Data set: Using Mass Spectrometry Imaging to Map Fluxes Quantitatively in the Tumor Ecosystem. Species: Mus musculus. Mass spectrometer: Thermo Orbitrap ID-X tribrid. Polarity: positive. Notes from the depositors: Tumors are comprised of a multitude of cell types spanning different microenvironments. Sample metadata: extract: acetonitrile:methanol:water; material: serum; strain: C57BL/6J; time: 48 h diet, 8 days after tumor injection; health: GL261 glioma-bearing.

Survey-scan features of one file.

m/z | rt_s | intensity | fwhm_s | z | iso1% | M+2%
365.105 | 399 | 3.0e4 | 15 | - | - | -
174.095 | 399 | 2.7e4 | 9 | - | - | -
258.920 | 399 | 2.5e4 | 24 | - | - | -
125.090 | 399 | 2.5e4 | 70 | - | - | -
144.979 | 399 | 2.3e4 | 26 | - | - | -
123.117 | 399 | 2.1e4 | 177 | - | - | -
91.058 | 399 | 1.9e4 | 9 | - | - | -
136.076 | 399 | 1.9e4 | 44 | - | - | -
142.086 | 399 | 1.9e4 | 11 | - | - | -
173.117 | 399 | 1.8e4 | 24 | - | - | -
256.263 | 399 | 1.7e4 | 24 | - | - | -
124.084 | 399 | 1.7e4 | 35 | - | - | -
116.037 | 399 | 1.7e4 | 9 | - | - | -
107.086 | 399 | 1.5e4 | 98 | - | - | -
97.040 | 399 | 1.5e4 | 107 | - | - | -
200.165 | 399 | 1.5e4 | 17 | - | - | -
153.102 | 399 | 1.5e4 | 37 | - | - | -
304.175 | 399 | 1.4e4 | 20 | - | - | -
171.102 | 399 | 1.2e4 | 195 | - | - | -
227.128 | 399 | 1.2e4 | 149 | - | - | -
680.480 | 399 | 1.2e4 | 140 | - | - | -
154.061 | 399 | 1.1e4 | 169 | - | - | -
143.118 | 399 | 1.0e4 | 20 | - | - | -
177.106 | 401 | 6.2e4 | 13 | - | - | -
87.044 | 401 | 1.5e4 | 13 | - | - | -
145.097 | 401 | 1.1e4 | 35 | - | - | -
156.102 | 401 | 9.9e3 | 358 | - | - | -
173.021 | 403 | 5.3e4 | 9 | - | - | -
272.980 | 403 | 5.0e4 | 9 | - | - | -
250.998 | 403 | 4.3e4 | 9 | - | - | -
195.003 | 403 | 3.8e4 | 11 | - | - | -
275.990 | 403 | 3.8e4 | 11 | - | - | -
176.031 | 403 | 3.3e4 | 9 | - | - | -
198.013 | 403 | 2.9e4 | 11 | - | - | -
254.008 | 403 | 2.8e4 | 9 | - | - | -
126.091 | 403 | 6.6e3 | 11 | - | - | -
168.044 | 406 | 4.6e4 | 11 | - | - | -
150.014 | 406 | 2.1e4 | 13 | - | - | -
138.055 | 406 | 8.9e3 | 22 | - | - | -
122.081 | 406 | 8.9e3 | 11 | - | - | -
131.082 | 406 | 8.4e3 | 207 | - | - | -
201.984 | 408 | 1.7e5 | 13 | - | - | -
206.085 | 408 | 7.1e4 | 11 | - | - | -
282.058 | 408 | 4.5e4 | 11 | - | - | -
209.095 | 408 | 4.3e4 | 11 | - | - | -
156.073 | 408 | 3.3e4 | 22 | - | - | -
898.918 | 408 | 3.0e4 | 11 | 2 | 74 | -
126.066 | 408 | 2.6e4 | 382 | - | - | -
139.050 | 408 | 2.2e4 | 107 | - | - | -
138.066 | 408 | 2.2e4 | 110 | - | - | -
111.068 | 408 | 1.9e4 | 20 | - | - | -
188.055 | 408 | 1.5e4 | 9 | - | - | -
599.615 | 408 | 1.2e4 | 13 | 3 | 75 | -
144.009 | 408 | 1.1e4 | 11 | - | - | -
282.139 | 410 | 1.6e5 | 11 | - | - | -
205.082 | 410 | 1.2e5 | 11 | - | - | -
207.089 | 410 | 1.1e5 | 11 | - | - | -
283.142 | 410 | 9.4e4 | 11 | - | - | -
208.092 | 410 | 7.5e4 | 11 | - | - | -
176.962 | 410 | 6.9e4 | 17 | - | - | -
89.043 | 410 | 5.5e4 | 13 | - | - | -
301.111 | 410 | 4.4e4 | 11 | - | - | -
120.011 | 410 | 3.9e4 | 11 | - | - | -
128.032 | 410 | 3.6e4 | 11 | - | - | -
91.049 | 410 | 3.4e4 | 11 | - | - | -
210.099 | 410 | 2.9e4 | 11 | - | - | -
177.123 | 410 | 2.8e4 | 15 | - | - | -
184.027 | 410 | 2.7e4 | 9 | - | - | -
90.046 | 410 | 2.4e4 | 13 | - | - | -
298.101 | 410 | 2.3e4 | 11 | - | - | -
601.956 | 410 | 1.5e4 | 11 | 3 | 97 | -
191.066 | 410 | 1.0e4 | 9 | - | - | -
245.948 | 410 | 8.4e3 | 9 | - | - | -
151.017 | 410 | 7.0e3 | 9 | - | - | -
121.071 | 412 | 1.4e5 | 11 | - | - | -
101.035 | 412 | 5.0e4 | 11 | - | - | -
284.146 | 412 | 4.5e4 | 11 | - | - | -
177.070 | 412 | 4.2e4 | 11 | - | - | -
300.108 | 412 | 4.0e4 | 11 | - | - | -
302.114 | 412 | 3.7e4 | 11 | - | - | -
216.063 | 412 | 3.3e4 | 11 | - | - | -
178.073 | 412 | 3.1e4 | 9 | - | - | -
303.118 | 412 | 3.0e4 | 11 | - | - | -
179.077 | 412 | 2.8e4 | 9 | - | - | -
299.104 | 412 | 2.7e4 | 11 | - | - | -
253.008 | 412 | 2.7e4 | 9 | - | - | -
238.045 | 412 | 2.4e4 | 11 | - | - | -
102.038 | 412 | 2.3e4 | 9 | - | - | -
180.080 | 412 | 2.3e4 | 9 | - | - | -
330.986 | 412 | 2.2e4 | 9 | - | - | -
176.067 | 412 | 2.2e4 | 9 | - | - | -
219.073 | 412 | 1.8e4 | 9 | - | - | -
119.059 | 412 | 1.7e4 | 15 | - | - | -
241.055 | 412 | 1.0e4 | 9 | - | - | -
137.060 | 412 | 6.1e3 | 11 | - | - | -
146.977 | 412 | 6.0e3 | 13 | - | - | -
228.117 | 414 | 3.9e4 | 13 | - | - | -
308.156 | 414 | 2.1e4 | 9 | - | - | -
306.149 | 414 | 1.9e4 | 9 | - | - | -
307.152 | 414 | 1.7e4 | 9 | - | - | -
305.145 | 414 | 1.4e4 | 9 | - | - | -
309.159 | 414 | 1.4e4 | 9 | - | - | -
133.101 | 414 | 9.5e3 | 160 | - | - | -
227.114 | 417 | 8.8e4 | 13 | - | - | -
204.123 | 417 | 8.3e4 | 11 | - | - | -
104.107 | 417 | 5.6e4 | 9 | - | - | -
229.121 | 417 | 4.3e4 | 13 | - | - | -
137.046 | 417 | 4.2e4 | 13 | - | - | -
160.133 | 417 | 4.0e4 | 11 | - | - | -
258.110 | 417 | 3.7e4 | 15 | - | - | -
135.112 | 417 | 3.1e4 | 13 | - | - | -
230.124 | 417 | 3.0e4 | 13 | - | - | -
188.070 | 417 | 2.5e4 | 13 | - | - | -
144.979 | 417 | 1.4e4 | 59 | - | - | -
210.087 | 417 | 9.4e3 | 11 | - | - | -
168.066 | 417 | 8.2e3 | 198 | - | - | -
209.103 | 417 | 7.3e3 | 15 | - | - | -
201.095 | 421 | 1.7e5 | 11 | - | - | -
115.078 | 421 | 1.5e5 | 13 | - | - | -
71.068 | 421 | 1.4e5 | 11 | - | - | -
72.072 | 421 | 1.3e5 | 13 | - | - | -
116.081 | 421 | 9.4e4 | 11 | - | - | -
202.098 | 421 | 8.5e4 | 11 | - | - | -
73.075 | 421 | 7.9e4 | 11 | - | - | -
86.060 | 421 | 7.5e4 | 15 | - | - | -
182.123 | 421 | 7.3e4 | 13 | - | - | -
133.097 | 421 | 7.2e4 | 11 | 1 | 15 | -
165.097 | 421 | 7.1e4 | 13 | - | - | -
352.202 | 421 | 5.8e4 | 9 | - | - | -
115.058 | 421 | 5.6e4 | 13 | - | - | -
220.067 | 421 | 4.9e4 | 13 | - | - | -
353.205 | 421 | 4.9e4 | 9 | - | - | -
354.209 | 421 | 4.8e4 | 9 | - | - | -
221.070 | 421 | 4.4e4 | 13 | - | - | -
117.093 | 421 | 4.4e4 | 11 | - | - | -
116.090 | 421 | 4.3e4 | 13 | - | - | -
203.102 | 421 | 4.0e4 | 11 | - | - | -
117.084 | 421 | 3.9e4 | 11 | - | - | -
355.212 | 421 | 3.9e4 | 9 | - | - | -
74.079 | 421 | 3.5e4 | 13 | - | - | -
215.062 | 421 | 3.5e4 | 11 | - | - | -
214.059 | 421 | 3.3e4 | 11 | - | - | -
141.066 | 421 | 3.3e4 | 15 | - | - | -
351.199 | 421 | 3.1e4 | 9 | - | - | -
87.063 | 421 | 2.9e4 | 13 | - | - | -
374.184 | 421 | 2.8e4 | 9 | - | - | -
118.097 | 421 | 2.6e4 | 11 | - | - | -
375.187 | 421 | 2.4e4 | 9 | - | - | -
356.216 | 421 | 2.1e4 | 9 | - | - | -
106.052 | 421 | 2.0e4 | 15 | - | - | -
222.074 | 421 | 1.8e4 | 11 | - | - | -
130.098 | 421 | 1.6e4 | 11 | - | - | -
119.081 | 421 | 1.5e4 | 9 | - | - | -
223.077 | 421 | 1.4e4 | 9 | - | - | -
131.101 | 421 | 1.1e4 | 11 | - | - | -
254.080 | 421 | 1.1e4 | 9 | - | - | -
193.122 | 421 | 1.1e4 | 164 | - | - | -
217.068 | 421 | 8.3e3 | 13 | - | - | -
155.070 | 421 | 7.6e3 | 20 | - | - | -
212.043 | 423 | 1.7e5 | 9 | - | - | -
114.055 | 423 | 6.7e4 | 13 | - | - | -
237.099 | 423 | 2.7e4 | 11 | - | - | -
235.092 | 423 | 2.6e4 | 11 | - | - | -
238.102 | 423 | 2.6e4 | 11 | - | - | -
159.072 | 423 | 2.4e4 | 11 | - | - | -
176.098 | 423 | 2.3e4 | 13 | - | - | -
142.069 | 423 | 1.9e4 | 13 | - | - | -
236.096 | 423 | 1.9e4 | 11 | - | - | -
290.020 | 423 | 1.8e4 | 9 | - | - | -
159.080 | 423 | 1.6e4 | 11 | - | - | -
239.106 | 423 | 1.5e4 | 9 | - | - | -
158.118 | 423 | 1.5e4 | 26 | - | - | -
170.154 | 423 | 8.9e3 | 118 | - | - | -
213.148 | 423 | 8.4e3 | 254 | - | - | -
220.133 | 423 | 7.9e3 | 254 | - | - | -
80.024 | 423 | 7.8e3 | 118 | - | - | -
184.133 | 423 | 7.3e3 | 134 | - | - | -
128.107 | 423 | 6.1e3 | 20 | - | - | -
244.041 | 425 | 2.7e4 | 13 | - | - | -
151.983 | 425 | 2.4e4 | 13 | - | - | -
157.170 | 425 | 2.2e4 | 46 | - | - | -
831.859 | 425 | 1.8e4 | 15 | 2 | 81 | -
122.027 | 425 | 1.7e4 | 18 | - | - | -
165.102 | 425 | 9.0e3 | 131 | - | - | -
143.082 | 425 | 8.9e3 | 162 | - | - | -
318.191 | 425 | 6.6e3 | 55 | - | - | -
253.180 | 425 | 5.6e3 | 37 | - | - | -
263.013 | 428 | 1.6e5 | 13 | 1 | 13 | 9
820.868 | 428 | 1.5e5 | 13 | 2 | 90 | -
284.995 | 428 | 3.1e4 | 11 | - | - | -
834.869 | 428 | 1.1e4 | 13 | 2 | 117 | -
118.123 | 430 | 6.1e4 | 24 | - | - | -
156.080 | 430 | 3.1e4 | 20 | - | - | -
204.134 | 430 | 3.0e4 | 11 | - | - | -
770.344 | 430 | 2.8e4 | 13 | 2 | 81 | -
262.103 | 430 | 2.5e4 | 9 | - | - | -
250.051 | 430 | 1.0e4 | 57 | - | - | -
137.060 | 430 | 7.8e3 | 62 | - | - | -
181.142 | 430 | 7.7e3 | 40 | - | - | -
212.128 | 430 | 7.2e3 | 73 | - | - | -
360.362 | 430 | 6.7e3 | 73 | - | - | -
234.077 | 432 | 8.1e4 | 92 | - | - | -
264.110 | 432 | 1.7e4 | 9 | - | - | -
241.986 | 432 | 1.3e4 | 13 | - | - | -
772.852 | 432 | 1.2e4 | 11 | 2 | 132 | -
274.990 | 432 | 9.8e3 | 9 | - | - | -
193.134 | 432 | 7.7e3 | 127 | - | - | -
123.102 | 432 | 7.0e3 | 59 | - | - | -
256.018 | 432 | 6.5e3 | 9 | - | - | -
142.026 | 434 | 4.9e4 | 13 | - | - | -
82.053 | 434 | 3.3e4 | 86 | - | - | -
156.081 | 434 | 2.7e4 | 29 | - | - | -
164.008 | 434 | 2.2e4 | 11 | - | - | -
185.990 | 434 | 1.3e4 | 9 | - | - | -
220.004 | 434 | 1.3e4 | 9 | - | - | -
121.065 | 434 | 6.3e3 | 22 | - | - | -
118.065 | 436 | 7.6e4 | 269 | - | - | -
166.086 | 436 | 4.4e4 | 24 | - | - | -
112.087 | 436 | 1.9e4 | 88 | - | - | -
106.052 | 436 | 1.9e4 | 20 | - | - | -
97.028 | 436 | 1.3e4 | 18 | - | - | -
367.066 | 436 | 1.2e4 | 62 | - | - | -
144.978 | 436 | 1.1e4 | 13 | - | - | -
132.057 | 436 | 1.1e4 | 15 | - | - | -
234.185 | 436 | 7.9e3 | 388 | - | - | -
99.080 | 436 | 7.8e3 | 336 | - | - | -
304.175 | 436 | 7.7e3 | 130 | - | - | -
83.062 | 436 | 7.5e3 | 13 | - | - | -
147.092 | 436 | 6.9e3 | 20 | - | - | -
576.410 | 436 | 6.8e3 | 60 | - | - | -
147.080 | 436 | 6.8e3 | 62 | - | - | -
85.065 | 436 | 5.7e3 | 15 | - | - | -
178.993 | 439 | 4.2e4 | 11 | - | - | -
179.996 | 439 | 2.9e4 | 11 | - | - | -
180.999 | 439 | 1.6e4 | 11 | - | - | -
94.048 | 439 | 1.3e4 | 81 | - | - | -
393.298 | 439 | 9.5e3 | 53 | - | - | -
334.186 | 439 | 7.0e3 | 29 | - | - | -
151.075 | 439 | 7.0e3 | 11 | - | - | -
168.102 | 439 | 5.3e3 | 29 | - | - | -
280.264 | 439 | 5.2e3 | 22 | - | - | -
133.063 | 441 | 1.6e4 | 103 | - | - | -
129.139 | 441 | 7.9e3 | 40 | - | - | -
122.081 | 441 | 7.1e3 | 48 | - | - | -
144.066 | 441 | 6.4e3 | 26 | - | - | -
85.040 | 441 | 5.6e3 | 18 | - | - | -
131.162 | 443 | 7.6e4 | 55 | - | - | -
112.051 | 443 | 2.3e4 | 94 | - | - | -
290.160 | 443 | 8.4e3 | 216 | - | - | -
135.080 | 443 | 7.9e3 | 267 | - | - | -
140.107 | 443 | 7.8e3 | 407 | - | - | -
252.993 | 443 | 7.3e3 | 11 | - | - | -
174.077 | 443 | 6.1e3 | 22 | - | - | -
140.071 | 443 | 5.8e3 | 11 | - | - | -
175.148 | 443 | 5.6e3 | 15 | - | - | -
278.175 | 443 | 4.7e3 | 18 | - | - | -
377.146 | 445 | 7.7e4 | 22 | - | - | -
372.190 | 445 | 6.1e4 | 20 | - | - | -
89.115 | 445 | 5.3e4 | 62 | - | - | -
157.074 | 445 | 2.9e4 | 81 | - | - | -
156.073 | 445 | 2.6e4 | 22 | - | - | -
156.073 | 445 | 2.4e4 | 37 | - | - | -
203.053 | 445 | 2.0e4 | 11 | - | - | -
113.035 | 445 | 1.7e4 | 99 | - | - | -
254.939 | 445 | 1.6e4 | 29 | - | - | -
316.904 | 445 | 1.4e4 | 44 | - | - | -
256.263 | 445 | 1.0e4 | 252 | - | - | -
376.142 | 445 | 9.4e3 | 22 | - | - | -
393.120 | 445 | 9.1e3 | 18 | - | - | -
360.858 | 445 | 8.5e3 | 22 | - | - | -
289.039 | 445 | 7.8e3 | 11 | - | - | -
206.154 | 445 | 7.6e3 | 77 | - | - | -
371.187 | 445 | 7.2e3 | 13 | - | - | -
140.082 | 445 | 7.0e3 | 132 | - | - | -
253.023 | 445 | 6.3e3 | 20 | - | - | -
337.153 | 445 | 5.9e3 | 18 | - | - | -
209.154 | 447 | 6.3e3 | 53 | - | - | -
147.977 | 447 | 5.9e3 | 31 | - | - | -
181.122 | 450 | 1.1e4 | 156 | - | - | -
212.164 | 450 | 7.4e3 | 57 | - | - | -
178.059 | 452 | 7.2e4 | 60 | - | - | -
142.948 | 452 | 5.1e4 | 37 | - | - | -
201.102 | 452 | 2.2e4 | 107 | - | - | -
300.892 | 452 | 1.6e4 | 26 | - | - | -
338.886 | 452 | 1.6e4 | 40 | - | - | -
242.907 | 452 | 1.6e4 | 37 | - | - | -
360.868 | 452 | 1.5e4 | 44 | - | - | -
276.921 | 452 | 1.5e4 | 33 | - | - | -
262.907 | 452 | 7.8e3 | 13 | - | - | -
278.903 | 452 | 7.2e3 | 26 | - | - | -
135.117 | 452 | 7.0e3 | 46 | - | - | -
400.306 | 452 | 5.9e3 | 13 | - | - | -
332.926 | 452 | 5.8e3 | 18 | - | - | -
721.506 | 452 | 5.6e3 | 18 | - | - | -
108.056 | 452 | 5.4e3 | 15 | - | - | -
318.300 | 452 | 5.0e3 | 20 | - | - | -
220.925 | 454 | 7.5e4 | 46 | - | - | -
200.041 | 454 | 3.4e4 | 51 | - | - | -
164.930 | 454 | 3.3e4 | 40 | - | - | -
298.903 | 454 | 1.9e4 | 35 | - | - | -
236.899 | 454 | 1.3e4 | 37 | - | - | -
186.912 | 454 | 9.5e3 | 31 | - | - | -
279.093 | 454 | 9.2e3 | 153 | - | - | -
128.107 | 454 | 8.3e3 | 40 | - | - | -
141.102 | 454 | 7.8e3 | 77 | - | - | -
245.149 | 454 | 7.6e3 | 26 | - | - | -
432.885 | 454 | 6.5e3 | 42 | - | - | -
141.051 | 454 | 6.1e3 | 20 | - | - | -
178.086 | 454 | 4.7e3 | 15 | - | - | -
354.908 | 456 | 2.5e4 | 62 | - | - | -
180.904 | 456 | 7.8e3 | 22 | - | - | -
234.918 | 456 | 7.7e3 | 29 | - | - | -
185.117 | 456 | 6.6e3 | 105 | - | - | -
153.102 | 456 | 6.2e3 | 53 | - | - | -
133.105 | 456 | 5.5e3 | 18 | - | - | -
125.082 | 458 | 6.1e3 | 51 | - | - | -
209.033 | 458 | 5.9e3 | 37 | - | - | -
146.977 | 458 | 5.9e3 | 24 | - | - | -
276.155 | 461 | 5.4e4 | 11 | - | - | -
279.165 | 461 | 2.5e4 | 11 | - | - | -
399.144 | 461 | 2.5e4 | 15 | - | - | -
277.159 | 461 | 2.5e4 | 11 | - | - | -
223.075 | 461 | 1.8e4 | 15 | - | - | -
298.137 | 461 | 1.2e4 | 9 | - | - | -
188.958 | 461 | 8.2e3 | 149 | - | - | -
335.130 | 461 | 6.2e3 | 33 | - | - | -
226.144 | 461 | 6.1e3 | 35 | - | - | -
155.070 | 461 | 6.1e3 | 33 | - | - | -
208.133 | 461 | 5.5e3 | 15 | - | - | -
147.092 | 461 | 5.5e3 | 11 | - | - | -
190.051 | 461 | 5.0e3 | 20 | - | - | -
278.162 | 463 | 2.9e4 | 11 | - | - | -
106.053 | 463 | 1.8e4 | 121 | - | - | -
291.130 | 463 | 1.3e4 | 9 | - | - | -
177.127 | 463 | 7.4e3 | 70 | - | - | -
117.147 | 463 | 6.5e3 | 44 | - | - | -
156.082 | 465 | 1.6e4 | 29 | - | - | -
232.140 | 465 | 1.5e4 | 11 | - | - | -
293.136 | 465 | 1.3e4 | 11 | - | - | -
359.154 | 465 | 1.0e4 | 11 | - | - | -
96.081 | 465 | 6.4e3 | 26 | - | - | -
156.081 | 467 | 3.1e4 | 33 | - | - | -
374.087 | 467 | 1.9e4 | 13 | - | - | -
144.985 | 467 | 1.9e4 | 72 | - | - | -
395.066 | 467 | 1.1e4 | 13 | - | - | -
88.113 | 467 | 1.1e4 | 35 | - | - | -
221.117 | 467 | 8.0e3 | 383 | - | - | -
165.127 | 467 | 6.7e3 | 27 | - | - | -
485.022 | 467 | 6.6e3 | 11 | - | - | -
336.202 | 467 | 6.4e3 | 31 | - | - | -
210.134 | 467 | 4.8e3 | 20 | - | - | -
429.102 | 469 | 1.5e5 | 13 | - | - | -
430.105 | 469 | 1.2e5 | 13 | - | - | -
431.108 | 469 | 8.4e4 | 13 | - | - | -
449.077 | 469 | 7.7e4 | 13 | - | - | -
370.074 | 469 | 5.9e4 | 13 | - | - | -
432.112 | 469 | 5.5e4 | 13 | 1 | 35 | 17
451.084 | 469 | 4.8e4 | 13 | - | - | -
372.080 | 469 | 4.8e4 | 13 | - | - | -
373.084 | 469 | 4.3e4 | 13 | - | - | -
450.080 | 469 | 3.9e4 | 13 | - | - | -
452.087 | 469 | 3.9e4 | 13 | - | - | -
371.077 | 469 | 3.7e4 | 15 | - | - | -
453.090 | 469 | 2.6e4 | 15 | - | - | -
110.074 | 469 | 2.1e4 | 18 | - | - | -
454.094 | 469 | 2.1e4 | 13 | - | - | -
375.090 | 469 | 1.6e4 | 11 | - | - | -
392.056 | 469 | 1.6e4 | 11 | - | - | -
298.053 | 469 | 1.5e4 | 9 | - | - | -
194.988 | 469 | 1.4e4 | 9 | - | - | -
483.015 | 469 | 1.2e4 | 13 | - | - | -
394.062 | 469 | 1.2e4 | 11 | - | - | -
102.130 | 469 | 1.1e4 | 37 | - | - | -
393.059 | 469 | 1.1e4 | 11 | - | - | -
473.066 | 469 | 1.0e4 | 9 | - | - | -
472.063 | 469 | 9.0e3 | 9 | - | - | -
146.984 | 469 | 8.6e3 | 27 | - | - | -
151.061 | 469 | 8.5e3 | 404 | - | - | -
343.192 | 472 | 5.0e4 | 11 | 1 | 35 | -
340.182 | 472 | 2.4e4 | 11 | - | - | -
471.059 | 472 | 1.7e4 | 13 | - | - | -
315.186 | 472 | 1.7e4 | 15 | - | - | -
341.185 | 472 | 1.6e4 | 9 | - | - | -
242.917 | 472 | 1.6e4 | 33 | - | - | -
168.102 | 472 | 6.6e3 | 85 | - | - | -
283.175 | 472 | 6.6e3 | 31 | - | - | -
128.954 | 474 | 1.2e5 | 33 | - | - | -
144.928 | 474 | 1.9e4 | 35 | - | - | -
265.177 | 474 | 1.5e4 | 51 | - | - | -
342.189 | 474 | 1.3e4 | 9 | - | - | -
339.178 | 474 | 1.1e4 | 9 | - | - | -
207.124 | 474 | 1.1e4 | 77 | - | - | -
138.055 | 474 | 8.4e3 | 151 | - | - | -
165.113 | 474 | 7.9e3 | 83 | - | - | -
145.097 | 474 | 7.5e3 | 103 | - | - | -
224.128 | 474 | 6.8e3 | 18 | - | - | -
202.925 | 474 | 6.4e3 | 31 | - | - | -
388.184 | 474 | 5.8e3 | 27 | - | - | -
128.143 | 474 | 5.2e3 | 29 | - | - | -
90.021 | 474 | 5.2e3 | 22 | - | - | -
